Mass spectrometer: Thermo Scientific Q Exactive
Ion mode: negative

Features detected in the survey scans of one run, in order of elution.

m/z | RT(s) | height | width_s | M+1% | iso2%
563.178 | 823 | 4.7e5 | 10 | 25 | -
521.132 | 823 | 4.0e5 | 10 | - | -
651.115 | 823 | 3.0e5 | 7 | - | -
104.069 | 823 | 2.8e5 | 16 | - | -
104.000 | 823 | 2.7e5 | 11 | - | -
129.067 | 823 | 2.3e5 | 8 | - | -
130.051 | 823 | 2.2e5 | 15 | - | -
766.107 | 823 | 2.0e5 | 8 | - | -
274.025 | 823 | 1.6e5 | 8 | - | -
128.080 | 823 | 1.4e5 | 13 | - | -
264.966 | 823 | 1.3e5 | 5 | - | -
331.055 | 825 | 4.3e5 | 7 | - | -
361.138 | 825 | 3.5e5 | 8 | - | -
491.085 | 825 | 3.1e5 | 7 | - | -
292.072 | 825 | 2.7e5 | 8 | - | -
289.044 | 825 | 2.5e5 | 6 | - | -
245.114 | 825 | 1.6e5 | 7 | - | -
114.964 | 825 | 1.6e5 | 8 | - | -
106.039 | 825 | 1.5e5 | 16 | - | -
318.096 | 825 | 1.4e5 | 8 | - | -
136.021 | 825 | 1.3e5 | 7 | - | -
186.038 | 825 | 1.1e5 | 13 | - | -
276.108 | 826 | 2.9e5 | 13 | - | -
563.123 | 826 | 1.8e5 | 6 | - | -
389.290 | 826 | 1.1e5 | 42 | - | -
440.132 | 828 | 7.3e5 | 8 | - | -
244.023 | 828 | 7.2e5 | 10 | - | -
85.999 | 828 | 7.0e5 | 6 | - | -
414.093 | 828 | 6.5e5 | 8 | - | -
142.051 | 828 | 3.7e5 | 10 | - | -
116.035 | 828 | 1.9e5 | 44 | - | -
145.050 | 828 | 1.7e5 | 10 | - | -
281.978 | 830 | 9.3e5 | 11 | 6 | 12
72.009 | 830 | 9.3e5 | 10 | - | -
119.054 | 830 | 6.3e5 | 8 | - | -
120.012 | 830 | 5.7e5 | 6 | - | -
353.077 | 830 | 3.8e5 | 8 | - | -
335.065 | 830 | 3.5e5 | 8 | - | -
203.067 | 830 | 2.3e5 | 10 | - | -
336.050 | 830 | 2.2e5 | 11 | - | -
247.093 | 830 | 2.0e5 | 11 | - | -
258.038 | 830 | 1.6e5 | 10 | - | -
145.098 | 830 | 1.6e5 | 8 | - | -
401.528 | 830 | 1.5e5 | 6 | - | -
152.995 | 830 | 1.5e5 | 10 | - | -
512.070 | 830 | 1.5e5 | 6 | - | -
173.004 | 830 | 1.2e5 | 10 | - | -
114.019 | 830 | 1.2e5 | 41 | - | -
342.017 | 830 | 1.2e5 | 8 | - | -
136.088 | 830 | 1.1e5 | 6 | - | -
478.088 | 830 | 1.1e5 | 8 | - | -
148.044 | 830 | 1.1e5 | 8 | - | -
359.043 | 831 | 9.6e5 | 10 | - | -
381.988 | 831 | 7.2e5 | 16 | - | -
304.115 | 831 | 5.9e5 | 13 | 11 | -
158.939 | 831 | 5.7e5 | 6 | - | -
247.033 | 831 | 5.6e5 | 6 | - | -
115.040 | 831 | 5.2e5 | 33 | - | -
281.107 | 831 | 5.1e5 | 21 | - | -
442.009 | 831 | 4.5e5 | 15 | - | -
224.165 | 831 | 4.3e5 | 24 | - | -
410.002 | 831 | 3.6e5 | 8 | - | -
261.049 | 831 | 3.6e5 | 6 | - | -
295.994 | 831 | 3.2e5 | 6 | - | -
112.937 | 831 | 2.9e5 | 8 | - | -
230.007 | 831 | 2.8e5 | 13 | - | -
204.986 | 831 | 2.3e5 | 6 | - | -
379.955 | 831 | 2.2e5 | 11 | - | -
297.060 | 831 | 2.0e5 | 8 | - | -
288.060 | 831 | 1.6e5 | 6 | - | -
357.047 | 831 | 1.3e5 | 6 | - | -
118.093 | 831 | 1.3e5 | 25 | - | -
391.033 | 831 | 1.1e5 | 6 | - | -
361.040 | 831 | 1.1e5 | 10 | - | -
243.038 | 833 | 5.0e5 | 15 | - | -
272.065 | 833 | 4.8e5 | 10 | 14 | -
479.965 | 833 | 2.8e5 | 13 | - | -
342.070 | 833 | 2.8e5 | 13 | 20 | -
97.977 | 833 | 2.6e5 | 7 | - | -
337.945 | 833 | 2.0e5 | 13 | - | -
169.986 | 833 | 1.8e5 | 15 | - | -
379.144 | 833 | 1.5e5 | 10 | - | -
341.016 | 833 | 1.2e5 | 11 | - | -
216.028 | 835 | 9.6e5 | 11 | - | -
302.533 | 835 | 4.9e5 | 13 | - | -
172.001 | 835 | 4.1e5 | 16 | - | -
268.947 | 835 | 3.1e5 | 18 | - | -
365.940 | 835 | 3.0e5 | 15 | - | -
457.020 | 835 | 2.7e5 | 10 | - | -
143.970 | 835 | 2.7e5 | 15 | - | -
299.989 | 835 | 2.4e5 | 13 | - | -
299.002 | 835 | 2.3e5 | 18 | - | -
370.042 | 835 | 2.1e5 | 8 | - | -
463.916 | 835 | 1.5e5 | 10 | - | -
577.942 | 835 | 1.3e5 | 13 | - | -
172.985 | 835 | 1.2e5 | 10 | - | -
644.030 | 836 | 9.8e5 | 11 | 25 | 10
134.943 | 836 | 6.3e5 | 16 | - | -
252.039 | 836 | 5.6e5 | 13 | - | -
256.947 | 836 | 4.6e5 | 13 | - | -
159.965 | 836 | 4.1e5 | 13 | - | -
110.985 | 836 | 3.8e5 | 13 | - | -
742.006 | 836 | 3.0e5 | 8 | 25 | -
688.812 | 836 | 2.8e5 | 8 | - | -
784.787 | 836 | 2.7e5 | 8 | - | -
397.966 | 836 | 2.5e5 | 13 | - | -
604.864 | 836 | 2.3e5 | 10 | - | -
356.940 | 836 | 2.2e5 | 12 | - | -
328.900 | 836 | 2.0e5 | 12 | - | -
779.962 | 836 | 1.9e5 | 8 | - | -
454.918 | 836 | 1.9e5 | 8 | - | -
289.995 | 836 | 1.7e5 | 10 | - | -
681.985 | 836 | 1.6e5 | 5 | - | -
744.852 | 836 | 1.6e5 | 8 | - | -
338.929 | 836 | 1.6e5 | 8 | - | -
255.099 | 836 | 1.5e5 | 10 | - | -
786.787 | 836 | 1.4e5 | 8 | - | -
495.943 | 836 | 1.3e5 | 8 | - | -
353.159 | 836 | 1.3e5 | 8 | - | -
396.979 | 836 | 1.2e5 | 15 | - | -
350.016 | 836 | 1.1e5 | 8 | - | -
440.047 | 836 | 1.1e5 | 10 | - | -
882.764 | 836 | 1.1e5 | 6 | - | -
550.877 | 838 | 9.1e5 | 10 | 13 | 36
588.833 | 838 | 8.3e5 | 10 | 11 | 39
686.811 | 838 | 7.0e5 | 10 | - | -
354.925 | 838 | 6.8e5 | 12 | - | -
212.957 | 838 | 6.0e5 | 15 | - | -
646.875 | 838 | 5.6e5 | 8 | - | -
137.996 | 838 | 5.6e5 | 15 | - | -
648.853 | 838 | 5.2e5 | 10 | - | -
97.977 | 838 | 3.6e5 | 8 | - | -
650.853 | 838 | 2.5e5 | 10 | - | -
184.092 | 838 | 2.2e5 | 18 | - | -
208.962 | 838 | 1.8e5 | 12 | - | -
160.968 | 838 | 1.7e5 | 16 | - | -
356.922 | 838 | 1.4e5 | 8 | - | -
590.812 | 838 | 1.4e5 | 10 | - | -
352.736 | 838 | 1.3e5 | 8 | - | -
334.838 | 838 | 1.2e5 | 11 | - | -
388.911 | 838 | 1.2e5 | 12 | - | -
546.822 | 838 | 1.1e5 | 6 | - | -
688.786 | 838 | 1.1e5 | 8 | - | -
330.898 | 838 | 1.1e5 | 12 | - | -
526.823 | 839 | 4.5e5 | 7 | - | -
444.033 | 839 | 3.8e5 | 13 | - | -
492.836 | 839 | 2.8e5 | 10 | - | -
350.869 | 839 | 2.6e5 | 11 | - | -
394.859 | 839 | 2.4e5 | 11 | - | -
401.130 | 839 | 1.6e5 | 10 | - | -
192.957 | 839 | 1.5e5 | 18 | - | -
542.009 | 839 | 1.5e5 | 8 | - | -
448.846 | 839 | 1.5e5 | 10 | - | -
254.839 | 839 | 1.4e5 | 10 | - | -
352.213 | 839 | 1.3e5 | 19 | - | -
301.947 | 839 | 1.2e5 | 16 | - | -
454.881 | 839 | 1.1e5 | 8 | - | -
216.994 | 839 | 1.1e5 | 8 | - | -
366.924 | 839 | 1.1e5 | 11 | - | -
332.868 | 841 | 9.7e5 | 7 | - | -
292.914 | 841 | 7.5e5 | 8 | - | -
430.844 | 841 | 5.1e5 | 7 | - | -
252.892 | 841 | 3.9e5 | 13 | - | -
98.964 | 841 | 3.3e5 | 8 | - | -
484.813 | 841 | 3.2e5 | 7 | - | -
234.891 | 841 | 2.6e5 | 7 | - | -
134.916 | 841 | 2.5e5 | 8 | - | -
613.140 | 841 | 2.3e5 | 10 | - | -
160.949 | 841 | 2.0e5 | 13 | - | -
296.882 | 841 | 1.5e5 | 11 | - | -
651.095 | 841 | 1.5e5 | 8 | - | -
189.051 | 841 | 1.4e5 | 10 | - | -
236.861 | 841 | 1.4e5 | 7 | - | -
535.036 | 841 | 1.3e5 | 7 | - | -
228.118 | 841 | 1.2e5 | 32 | - | -
268.983 | 841 | 1.1e5 | 7 | - | -
171.006 | 843 | 6.8e5 | 11 | - | -
96.929 | 843 | 4.7e5 | 5 | - | -
96.990 | 843 | 4.6e5 | 6 | - | -
274.177 | 843 | 3.6e5 | 10 | - | -
174.016 | 843 | 2.7e5 | 9 | - | -
78.959 | 843 | 2.7e5 | 21 | - | -
88.040 | 843 | 2.6e5 | 6 | - | -
97.959 | 843 | 2.5e5 | 9 | - | -
136.051 | 843 | 1.8e5 | 17 | - | -
79.957 | 843 | 1.7e5 | 9 | - | -
341.109 | 843 | 1.3e5 | 14 | - | -
300.049 | 844 | 9.3e5 | 8 | - | -
392.017 | 844 | 8.0e5 | 6 | - | -
93.046 | 844 | 7.2e5 | 8 | - | -
252.486 | 844 | 6.5e5 | 6 | - | -
304.061 | 844 | 5.1e5 | 8 | - | -
314.896 | 844 | 4.8e5 | 8 | - | -
568.057 | 844 | 4.0e5 | 6 | - | -
429.973 | 844 | 3.5e5 | 6 | - | -
110.072 | 844 | 3.3e5 | 9 | - | -
505.978 | 844 | 2.4e5 | 6 | - | -
242.070 | 844 | 2.3e5 | 8 | - | -
858.055 | 844 | 2.3e5 | 6 | - | -
700.057 | 844 | 2.2e5 | 6 | - | -
155.059 | 844 | 2.2e5 | 9 | - | -
474.882 | 844 | 2.1e5 | 8 | - | -
337.054 | 844 | 2.0e5 | 7 | - | -
290.099 | 844 | 1.8e5 | 6 | - | -
272.089 | 844 | 1.8e5 | 6 | - | -
198.053 | 844 | 1.8e5 | 8 | - | -
398.025 | 844 | 1.7e5 | 10 | - | -
119.976 | 844 | 1.6e5 | 8 | - | -
124.007 | 844 | 1.6e5 | 9 | - | -
342.016 | 844 | 1.6e5 | 5 | - | -
173.009 | 844 | 1.5e5 | 6 | - | -
104.069 | 844 | 1.4e5 | 6 | - | -
129.019 | 844 | 1.4e5 | 9 | - | -
174.934 | 844 | 1.1e5 | 12 | - | -
278.929 | 846 | 9.6e5 | 6 | - | -
94.980 | 846 | 9.3e5 | 14 | - | -
434.948 | 846 | 7.2e5 | 6 | - | -
392.937 | 846 | 6.5e5 | 8 | - | -
284.099 | 846 | 6.1e5 | 6 | - | -
216.919 | 846 | 5.9e5 | 6 | - | -
196.994 | 846 | 4.9e5 | 8 | - | -
83.025 | 846 | 4.7e5 | 11 | - | -
376.022 | 846 | 4.6e5 | 6 | - | -
376.906 | 846 | 4.6e5 | 6 | - | -
215.033 | 846 | 4.0e5 | 7 | - | -
120.012 | 846 | 3.7e5 | 8 | - | -
96.976 | 846 | 3.5e5 | 7 | - | -
117.929 | 846 | 2.8e5 | 6 | - | -
99.926 | 846 | 2.4e5 | 9 | - | -
137.035 | 846 | 2.3e5 | 11 | - | -
251.989 | 846 | 1.8e5 | 6 | - | -
196.074 | 846 | 1.7e5 | 6 | - | -
256.086 | 846 | 1.7e5 | 8 | - | -
115.921 | 846 | 1.7e5 | 9 | - | -
562.035 | 846 | 1.7e5 | 6 | - | -
172.957 | 846 | 1.6e5 | 9 | - | -
436.946 | 846 | 1.6e5 | 7 | - | -
76.970 | 846 | 1.5e5 | 16 | - | -
114.934 | 846 | 1.5e5 | 8 | - | -
239.016 | 846 | 1.2e5 | 6 | - | -
587.029 | 847 | 7.8e5 | 7 | - | -
134.047 | 847 | 7.2e5 | 29 | - | -
360.932 | 847 | 5.5e5 | 7 | - | -
125.024 | 847 | 3.6e5 | 7 | - | -
298.922 | 847 | 3.5e5 | 6 | - | -
360.048 | 847 | 3.4e5 | 7 | - | -
516.951 | 847 | 3.1e5 | 7 | - | -
463.977 | 847 | 3.1e5 | 7 | - | -
376.043 | 847 | 3.0e5 | 8 | - | -
225.061 | 847 | 2.9e5 | 6 | - | -
474.940 | 847 | 2.9e5 | 6 | - | -
242.052 | 847 | 2.7e5 | 6 | - | -
684.083 | 847 | 2.7e5 | 6 | - | -
99.009 | 847 | 1.9e5 | 9 | - | -
593.050 | 847 | 1.8e5 | 7 | - | -
214.033 | 847 | 1.3e5 | 5 | - | -
121.041 | 847 | 1.3e5 | 10 | - | -
222.030 | 847 | 1.2e5 | 6 | - | -
400.924 | 847 | 1.2e5 | 4 | - | -
196.983 | 849 | 6.6e5 | 8 | - | -
120.016 | 849 | 5.8e5 | 12 | - | -
359.064 | 849 | 5.5e5 | 6 | - | -
200.945 | 849 | 5.3e5 | 9 | - | -
524.938 | 849 | 5.1e5 | 8 | - | -
87.009 | 849 | 4.9e5 | 9 | - | -
442.935 | 849 | 4.2e5 | 8 | - | -
261.059 | 849 | 3.5e5 | 6 | - | -
227.065 | 849 | 3.5e5 | 6 | - | -
826.107 | 849 | 3.1e5 | 6 | - | -
540.969 | 849 | 2.9e5 | 5 | - | -
282.948 | 849 | 2.6e5 | 6 | - | -
384.950 | 849 | 2.5e5 | 4 | - | -
382.030 | 849 | 2.4e5 | 8 | - | -
545.980 | 849 | 2.2e5 | 5 | - | -
441.067 | 849 | 2.1e5 | 5 | - | -
302.947 | 849 | 2.1e5 | 5 | - | -
669.032 | 849 | 2.0e5 | 5 | - | -
176.983 | 849 | 1.9e5 | 10 | - | -
168.028 | 849 | 1.7e5 | 8 | - | -
704.918 | 849 | 1.6e5 | 5 | - | -
176.044 | 849 | 1.4e5 | 5 | - | -
113.024 | 849 | 1.3e5 | 14 | - | -
101.006 | 849 | 1.1e5 | 24 | - | -
236.065 | 850 | 9.5e5 | 16 | - | -
275.125 | 850 | 9.1e5 | 8 | 10 | -
458.966 | 850 | 7.5e5 | 8 | - | -
200.054 | 850 | 7.1e5 | 19 | - | -
413.170 | 850 | 6.6e5 | 12 | - | -
180.037 | 850 | 5.3e5 | 11 | 20 | -
606.940 | 850 | 4.4e5 | 7 | - | -
197.048 | 850 | 3.6e5 | 11 | - | -
268.041 | 850 | 3.6e5 | 12 | - | -
688.944 | 850 | 3.2e5 | 8 | - | -
410.061 | 850 | 2.9e5 | 12 | - | -
535.083 | 850 | 2.8e5 | 5 | - | -
286.973 | 850 | 2.8e5 | 8 | - | -
236.015 | 850 | 2.8e5 | 8 | - | -
415.062 | 850 | 2.7e5 | 5 | - | -
204.970 | 850 | 2.5e5 | 6 | - | -
166.983 | 850 | 2.3e5 | 16 | - | -
466.953 | 850 | 2.3e5 | 7 | - | -
343.062 | 850 | 2.0e5 | 6 | - | -
137.027 | 850 | 1.9e5 | 13 | - | -
287.100 | 850 | 1.8e5 | 13 | - | -
696.931 | 850 | 1.7e5 | 6 | - | -
236.999 | 850 | 1.7e5 | 8 | - | -
448.019 | 850 | 1.4e5 | 9 | - | -
250.030 | 850 | 1.3e5 | 9 | - | -
117.001 | 850 | 1.3e5 | 8 | - | -
318.018 | 850 | 1.2e5 | 9 | - | -
786.921 | 850 | 1.2e5 | 6 | - | -
582.980 | 851 | 8.4e5 | 11 | - | -
297.106 | 851 | 7.1e5 | 6 | - | -
579.027 | 851 | 6.5e5 | 5 | - | -
530.006 | 851 | 5.9e5 | 14 | - | -
353.149 | 851 | 5.8e5 | 13 | - | -
182.013 | 851 | 4.5e5 | 17 | 18 | -
319.089 | 851 | 3.6e5 | 7 | - | -
82.003 | 851 | 3.5e5 | 5 | - | -
156.028 | 851 | 3.3e5 | 9 | - | -
606.997 | 851 | 2.7e5 | 10 | - | -
598.953 | 851 | 2.5e5 | 7 | - | -
630.959 | 851 | 2.4e5 | 9 | - | -
265.074 | 851 | 2.4e5 | 14 | - | -
401.091 | 851 | 2.0e5 | 6 | - | -
258.047 | 851 | 1.9e5 | 11 | - | -
508.025 | 851 | 1.9e5 | 8 | - | -
674.947 | 851 | 1.5e5 | 5 | - | -
524.995 | 852 | 9.7e5 | 12 | 18 | -
300.001 | 852 | 8.9e5 | 7 | - | -
601.008 | 852 | 5.9e5 | 7 | - | -
368.977 | 852 | 5.1e5 | 10 | - | -
622.991 | 852 | 4.8e5 | 7 | - | -
289.010 | 852 | 4.0e5 | 5 | - | -
568.984 | 852 | 3.7e5 | 10 | - | -
310.992 | 852 | 3.4e5 | 5 | - | -
548.956 | 852 | 2.9e5 | 7 | - | -
350.044 | 852 | 2.8e5 | 8 | - | -
770.947 | 852 | 2.5e5 | 8 | - | -
307.997 | 852 | 2.0e5 | 31 | - | -
364.059 | 852 | 1.8e5 | 5 | - | -
202.016 | 852 | 1.4e5 | 12 | - | -
486.983 | 852 | 1.2e5 | 10 | - | -
450.979 | 853 | 4.3e5 | 13 | - | -
259.022 | 853 | 3.0e5 | 14 | - | -
514.047 | 853 | 1.9e5 | 9 | - | -
340.050 | 853 | 1.6e5 | 7 | - | -
754.974 | 855 | 9.7e5 | 9 | 29 | -
836.976 | 855 | 7.0e5 | 8 | - | -
122.022 | 855 | 6.9e5 | 25 | - | -
82.003 | 855 | 4.1e5 | 4 | - | -
680.956 | 855 | 4.1e5 | 10 | - | -
623.982 | 855 | 4.1e5 | 6 | - | -
612.009 | 855 | 4.1e5 | 9 | - | -
746.986 | 855 | 3.5e5 | 13 | - | -
201.020 | 855 | 3.2e5 | 12 | - | -
709.977 | 855 | 3.0e5 | 4 | - | -
553.987 | 855 | 2.6e5 | 4 | - | -
712.962 | 855 | 2.4e5 | 7 | - | -
694.010 | 855 | 2.4e5 | 7 | - | -
142.996 | 855 | 9.0e5 | 26 | - | -
664.983 | 855 | 7.8e5 | 8 | - | -
425.081 | 855 | 6.1e5 | 12 | - | -
532.982 | 855 | 5.5e5 | 12 | - | -
569.006 | 855 | 4.0e5 | 10 | - | -
435.152 | 855 | 3.5e5 | 10 | - | -
762.960 | 855 | 3.5e5 | 9 | - | -
347.020 | 855 | 2.9e5 | 12 | - | -
852.949 | 855 | 2.7e5 | 7 | - | -
627.976 | 855 | 2.7e5 | 7 | - | -
668.976 | 855 | 2.7e5 | 4 | - | -
844.963 | 855 | 2.6e5 | 8 | - | -
432.045 | 855 | 2.3e5 | 10 | - | -
658.975 | 855 | 2.2e5 | 6 | - | -
918.978 | 857 | 4.4e5 | 10 | - | -
387.261 | 857 | 4.2e5 | 6 | - | -
282.057 | 857 | 1.1e5 | 14 | - | -
447.062 | 858 | 5.9e5 | 12 | - | -
614.986 | 858 | 4.8e5 | 12 | - | -
96.939 | 858 | 4.4e5 | 4 | - | -
191.020 | 858 | 2.5e5 | 8 | - | -
265.016 | 858 | 2.1e5 | 6 | - | -
140.798 | 858 | 1.9e5 | 8 | - | -
294.984 | 859 | 5.4e5 | 9 | - | -
227.087 | 859 | 4.3e5 | 30 | - | -
304.939 | 859 | 4.2e5 | 13 | - | -
626.042 | 859 | 3.2e5 | 8 | - | -
273.001 | 859 | 3.1e5 | 7 | - | -
775.067 | 859 | 3.0e5 | 7 | - | -
604.878 | 859 | 2.9e5 | 18 | - | -
376.986 | 859 | 2.5e5 | 5 | - | -
708.045 | 859 | 2.1e5 | 10 | - | -
340.916 | 859 | 1.2e5 | 7 | - | -
626.943 | 860 | 9.5e5 | 15 | - | -
841.096 | 860 | 8.4e5 | 9 | - | -
358.953 | 860 | 4.5e5 | 19 | - | -
544.038 | 860 | 3.8e5 | 9 | - | -
283.028 | 860 | 3.7e5 | 13 | - | -
550.450 | 860 | 3.3e5 | 12 | - | -
923.097 | 860 | 3.2e5 | 7 | - | -
